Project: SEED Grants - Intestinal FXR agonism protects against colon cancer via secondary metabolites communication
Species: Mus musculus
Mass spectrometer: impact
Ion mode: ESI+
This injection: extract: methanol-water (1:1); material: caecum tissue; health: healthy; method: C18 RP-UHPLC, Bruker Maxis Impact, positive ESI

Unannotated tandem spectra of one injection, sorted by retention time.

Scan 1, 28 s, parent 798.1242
strong (>30%): 160.0754
medium (5-30%): 142.9396 161.0752 177.1022 178.1124 225.0721 299.1403 391.0276 408.1659 419.0266 540.0840 617.0127 622.0283 682.9495

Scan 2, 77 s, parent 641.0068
strong (>30%): 602.0222
medium (5-30%): 319.0724 397.9602 407.0683 445.0535 452.8848 458.0569 460.5151 487.9597 492.7928 496.0262 539.0834 544.9144 624.0027

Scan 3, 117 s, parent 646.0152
strong (>30%): 644.0129
medium (5-30%): 106.0677 175.0354 206.8961 241.0840 251.1195 255.0765 314.9180 342.9191 344.1170 399.2113 411.8352 513.6147 646.0225

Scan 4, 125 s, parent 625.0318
strong (>30%): 622.0286 623.0313
medium (5-30%): 477.9893 540.0063
weak (<5%): 331.9550 393.9721 413.9783 415.9710 455.9876 475.9958 541.0097 558.0158

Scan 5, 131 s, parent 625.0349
strong (>30%): 622.0291 623.0319
medium (5-30%): 477.9884 540.0059
weak (<5%): 393.9728 455.9864 475.9943 541.0096 558.0174

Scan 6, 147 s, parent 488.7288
strong (>30%): 120.0805 343.2039
medium (5-30%): 158.0949 173.0564 175.1211 177.1014 205.0999 212.0999 231.0677 255.1477 276.1310 288.0789 319.0010 458.2379

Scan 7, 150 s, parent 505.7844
strong (>30%): 127.0874 141.1028 155.0808 167.0807 169.0981 240.1347 257.1605 258.1451 280.1632 283.1388 295.1371 340.1611 427.7400
medium (5-30%): 157.0950

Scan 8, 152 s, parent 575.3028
strong (>30%): 185.1650 189.0860
medium (5-30%): 86.0976 130.0851 147.1122 186.1653 213.1588 217.0840 234.1440 272.0871 290.0969 333.2136 488.1689 506.1729

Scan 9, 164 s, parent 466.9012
strong (>30%): 110.0723 229.1543 253.0936
medium (5-30%): 84.0827 129.1017 190.0869 217.0815 226.1227 230.1617 235.0864 252.1075 272.0874 278.1300 452.1933

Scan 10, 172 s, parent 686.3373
strong (>30%): 622.0289
medium (5-30%): 131.0019 171.1118 185.0969 185.1285 227.1770 242.1512 312.7696 318.9949 322.9070 530.2344 540.0085 602.0217 623.0369

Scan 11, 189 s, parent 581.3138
strong (>30%): 145.0984 147.1127 173.0912 197.1278 215.1402 268.1299 326.1727 379.1996 563.2864
medium (5-30%): 130.0877 170.1164 286.1370 286.1783 308.1609

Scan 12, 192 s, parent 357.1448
strong (>30%): 357.1435
medium (5-30%): 99.0631 138.0727 227.0831 243.1104 301.1190 313.2047 339.1362
weak (<5%): 100.0652 131.0650 138.9865 167.0208 200.1815 237.0749

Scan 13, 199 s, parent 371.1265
strong (>30%): 166.0857
medium (5-30%): 106.0676 120.0795 148.0751 149.0784 167.0916 228.0332
weak (<5%): 107.0721 175.0769 200.0419 201.1242 231.1493 273.1605 291.1690

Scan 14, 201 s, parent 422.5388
strong (>30%): 98.9767 121.0890 123.0287 130.9999 147.0626 153.0950 167.0258 185.0737 201.1288 207.0836 209.1367 247.0984 287.0770 352.1631

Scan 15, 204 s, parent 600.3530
strong (>30%): 173.1291 357.2479 444.2798
medium (5-30%): 120.0798 147.1116 157.0958 182.0785 201.1266 211.1441 243.1060 330.1469 358.2501 445.2919 521.2770

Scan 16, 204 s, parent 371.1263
strong (>30%): 148.0754 166.0853
medium (5-30%): 149.0811 165.1050 167.0897 228.0339
weak (<5%): 86.0990 105.0322 105.0727 141.1175 144.0750 157.0995 188.1218 200.0687

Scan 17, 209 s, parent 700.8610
strong (>30%): 229.1556
medium (5-30%): 136.0769 183.1487 211.1419 212.1464 230.1568 249.1593 277.1544 282.1818 316.1887 374.2090 405.2013
weak (<5%): 185.0933 553.7829

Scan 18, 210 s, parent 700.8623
strong (>30%): 229.1549
medium (5-30%): 136.0758 157.0957 183.1484 184.1525 185.0909 211.1461 230.1561 243.1148 249.1607 277.1561 316.1879 440.2012 448.7105

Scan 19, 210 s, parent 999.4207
strong (>30%): 159.0915 234.1449 254.1140 274.1033 387.1507 545.2358 573.2311 630.2502
medium (5-30%): 201.0871 272.1282 369.1435 420.2234 631.2517 931.4297

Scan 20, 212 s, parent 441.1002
strong (>30%): 272.0815 359.1259 377.1359
medium (5-30%): 215.1375 218.0452 229.1559 236.0575 254.0759 299.1397 317.1515 341.1161 360.1321 367.0829 378.1400

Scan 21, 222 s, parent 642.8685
strong (>30%): 136.0742 175.1196 181.0991 183.1475 195.0742 212.1008 255.1447 272.1756 277.1297 279.1025 294.1805 295.1405 296.1328 312.1921

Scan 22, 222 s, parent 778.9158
strong (>30%): 201.1229 203.0670 288.1566 298.1411 385.1703 403.1802 521.2863
medium (5-30%): 270.1476 316.1521 367.1567 487.3012 498.2575 585.2890 600.3808

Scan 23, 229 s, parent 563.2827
strong (>30%): 343.1636 344.1689
medium (5-30%): 120.0786 345.1718 440.2136 441.2211 468.2400 563.2812
weak (<5%): 136.0771 233.1649 255.1413 285.1613 333.0609 532.2771

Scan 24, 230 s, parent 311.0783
strong (>30%): 108.0436 156.0755
medium (5-30%): 92.0493 141.0524 154.0595 155.0675 156.0101 157.0782 173.0568 218.0208 230.0777 245.1013 311.0780
weak (<5%): 127.0488

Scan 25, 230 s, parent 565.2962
strong (>30%): 343.1607 344.1688
medium (5-30%): 259.1407 273.1197 277.1834 333.0612 345.1759 437.1907 440.2120 441.2183 468.2463 495.6710 510.2438 565.2962

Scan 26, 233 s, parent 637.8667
strong (>30%): 175.1200 199.1791 227.1768 256.1449 326.2465
medium (5-30%): 136.0741 159.0889 171.1490 200.1800 228.1810 230.1142 263.1405 425.7283 602.0328

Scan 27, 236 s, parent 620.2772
strong (>30%): 477.9885 540.0059 558.0191
medium (5-30%): 287.9507 289.9437 331.9560 351.9604 373.9657 393.9698 413.9787 415.9705 455.9862 475.9928 541.0096

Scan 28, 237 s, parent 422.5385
strong (>30%): 95.0853 121.1043 137.0142 145.0960 149.0097 159.1209 216.1509 229.1186 245.1101 253.1864 267.1094 267.1805 353.2497 402.2289

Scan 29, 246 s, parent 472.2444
strong (>30%): 180.1014
medium (5-30%): 168.0660 181.1069 183.1044 303.1706 304.1771 347.1619
weak (<5%): 124.0736 180.1408 348.1635

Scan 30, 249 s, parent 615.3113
strong (>30%): 202.0831 365.1453 366.1507 490.2307 613.2961 615.3157
medium (5-30%): 137.0584 207.1185 235.1060 313.1511 325.1627 367.1559 491.2331 571.3229

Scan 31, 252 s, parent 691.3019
strong (>30%): 180.1018 399.1197
medium (5-30%): 159.1134 217.1327 275.1373 301.1507 305.1641 342.1884 344.1678 389.2806 400.1244 470.2631 622.0308 635.2894

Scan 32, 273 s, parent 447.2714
strong (>30%): 445.2539 447.2753
medium (5-30%): 105.0670 124.1160 173.1304 180.1005 183.1176 199.1493 253.9574 271.2070 272.2047 319.2360 345.1563 395.2890

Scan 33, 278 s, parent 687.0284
strong (>30%): 180.1019 315.1344 622.0302 623.0225
medium (5-30%): 131.0008 255.0977 289.1020 303.1695 316.1339 361.1686 397.1086 602.0256 624.0284 626.3614

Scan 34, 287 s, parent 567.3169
strong (>30%): 180.1014
medium (5-30%): 181.1056 275.1372 303.1720 343.1697
weak (<5%): 304.1731 345.1835 442.2365 443.2362 470.2602 471.2744 547.3149 549.3054 567.3092

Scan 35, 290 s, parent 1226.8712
strong (>30%): 355.2629 373.2733
medium (5-30%): 337.2527 356.2661 374.2767 391.2835
weak (<5%): 159.1174 357.2704 375.2806 392.2876 817.5816 818.5861

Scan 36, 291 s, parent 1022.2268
strong (>30%): 355.2640 373.2744
medium (5-30%): 173.1241 208.0625 275.2006 338.2502 346.1573 356.2602 369.1646 374.2804 391.2898 632.9021 764.1730 878.4889

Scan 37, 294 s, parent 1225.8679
strong (>30%): 355.2624 373.2736
medium (5-30%): 337.2544 356.2672 374.2771 391.2853
weak (<5%): 338.2538 343.2626 345.2786 375.2785 392.2867 431.2745 817.5670

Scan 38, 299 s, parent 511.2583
strong (>30%): 429.2293 447.2420 465.2516 483.2608
medium (5-30%): 393.2031 411.2176 430.2318 445.1980 448.2421 466.2573 484.2663 493.2405 511.2549
weak (<5%): 412.2232

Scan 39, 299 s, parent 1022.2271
strong (>30%): 355.2627 373.2734 391.2839
medium (5-30%): 337.2527 356.2667 374.2769 392.2874
weak (<5%): 159.1165 338.2558 357.2693 375.2801 393.2909 817.5808 818.5860

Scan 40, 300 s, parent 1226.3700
strong (>30%): 355.2627 373.2731 391.2839
medium (5-30%): 337.2531 356.2666 374.2768 392.2877 817.5808 818.5839
weak (<5%): 357.2688 375.2794 393.2914 819.5838

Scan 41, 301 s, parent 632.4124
strong (>30%): 355.2622 447.2416 465.2524 632.4121
medium (5-30%): 159.1180 337.2531 356.2660 373.2746 391.2820 429.2293 466.2590 483.2659 614.4022 614.8973

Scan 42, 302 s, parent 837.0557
strong (>30%): 431.2763
medium (5-30%): 355.2628 432.2797 449.2877 632.4111 632.9131
weak (<5%): 356.2660 373.2741 391.2833 429.2608 633.4154

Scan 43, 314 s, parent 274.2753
strong (>30%): 274.2751
medium (5-30%): 105.0733 107.0870 162.0521 181.1032 190.0924 199.0447 215.1174 221.0308 228.0569 255.0564 256.2650

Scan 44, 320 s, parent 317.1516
strong (>30%): 180.1013
medium (5-30%): 124.0763 138.0925 153.0967 204.0287 204.0434 214.0764 222.0497 224.0605 240.0541 241.0643 242.0640 258.0674
weak (<5%): 315.1785

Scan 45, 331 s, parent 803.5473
strong (>30%): 413.2653
medium (5-30%): 409.1637 410.1643 414.2690 415.2831
weak (<5%): 356.2666 357.2780 373.2761 411.1648 411.2469 416.2838

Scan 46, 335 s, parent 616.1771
strong (>30%): 557.1605 616.1754
medium (5-30%): 558.1646 614.1817
weak (<5%): 211.0936 271.1686 363.0665 413.0275 447.1287 498.1489 503.2501 523.2890 555.1650 559.1667

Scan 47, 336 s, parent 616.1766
strong (>30%): 557.1636 616.1755
medium (5-30%): 558.1730 614.1873
weak (<5%): 115.0552 167.0611 176.0640 305.0397 335.1326 357.1035 498.1499 523.2949 559.1579 560.1733

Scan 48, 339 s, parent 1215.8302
strong (>30%): 821.5240 822.5278 823.5382 824.5419
medium (5-30%): 435.2458 819.5081 820.5115 825.5412
weak (<5%): 447.2395 465.2580 826.5478

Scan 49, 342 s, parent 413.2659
strong (>30%): 413.2629
medium (5-30%): 135.1156 144.0943 161.1288 162.1332 163.1483 167.0207 187.0202 198.1369 205.1547 211.1446 397.3102 411.1633 411.2530

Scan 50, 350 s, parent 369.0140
strong (>30%): 268.2636
medium (5-30%): 107.0982 122.0286 269.2674
weak (<5%): 135.0053 149.0323 169.0048 189.1154 191.1385 194.1292 195.0661 236.1987 279.2808 316.0349

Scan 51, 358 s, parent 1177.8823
strong (>30%): 357.2781
medium (5-30%): 339.2676 358.2815 375.2887 785.5903 786.5938
weak (<5%): 359.2847 376.2924 393.2990 767.5797 787.5960

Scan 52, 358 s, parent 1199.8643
strong (>30%): 415.2812
medium (5-30%): 416.2844 433.2915 434.2958 807.5726 808.5762
weak (<5%): 417.2874 809.5786

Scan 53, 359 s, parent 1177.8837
strong (>30%): 357.2787
medium (5-30%): 339.2681 358.2821 375.2889 785.5908 786.5941
weak (<5%): 359.2850 376.2923 767.5800

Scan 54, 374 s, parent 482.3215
strong (>30%): 184.0741
medium (5-30%): 86.0989 104.1092 125.0001 181.0245 185.0761 299.2563 300.2599 311.2570 464.3093 482.3258
weak (<5%): 83.0500 147.1162 360.9754

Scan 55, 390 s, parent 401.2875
strong (>30%): 296.2950 401.2865
medium (5-30%): 297.2991
weak (<5%): 115.9656 116.9717 175.1514 247.9254 266.9231 266.9654 269.9370 287.9390 288.9317 311.9435 331.9526

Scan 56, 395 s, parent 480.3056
strong (>30%): 339.2878
medium (5-30%): 93.0709 96.0925 165.0897 308.2956 340.2935
weak (<5%): 121.0240 137.0634 157.1053 193.0096 265.2646 289.1380 307.3162 382.8803

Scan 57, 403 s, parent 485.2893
strong (>30%): 313.2746
medium (5-30%): 98.9831 173.0212 184.0729 314.2714 483.3683
weak (<5%): 86.0968 95.0898 109.0979 123.1171 171.1312 211.0307 240.1577 241.2408

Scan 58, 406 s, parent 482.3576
strong (>30%): 313.2719
medium (5-30%): 81.0697 95.0875 104.1060 105.0670 149.0217 173.0219 179.0650 184.0714 189.1228 197.0981 310.6834 368.7816 480.3413

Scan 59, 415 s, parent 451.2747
strong (>30%): 415.2506 433.2621 451.2703
medium (5-30%): 162.0194 176.9910 397.2419 398.2445 413.2063 434.2652 436.3069
weak (<5%): 195.1508 289.9318 339.1519 355.3098

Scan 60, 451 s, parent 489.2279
strong (>30%): 105.0710
medium (5-30%): 99.0451 103.0572 106.0750 119.0486 121.0675 249.1111 372.0188
weak (<5%): 93.0678 119.0725 204.9908 255.0830 311.2024 487.3232
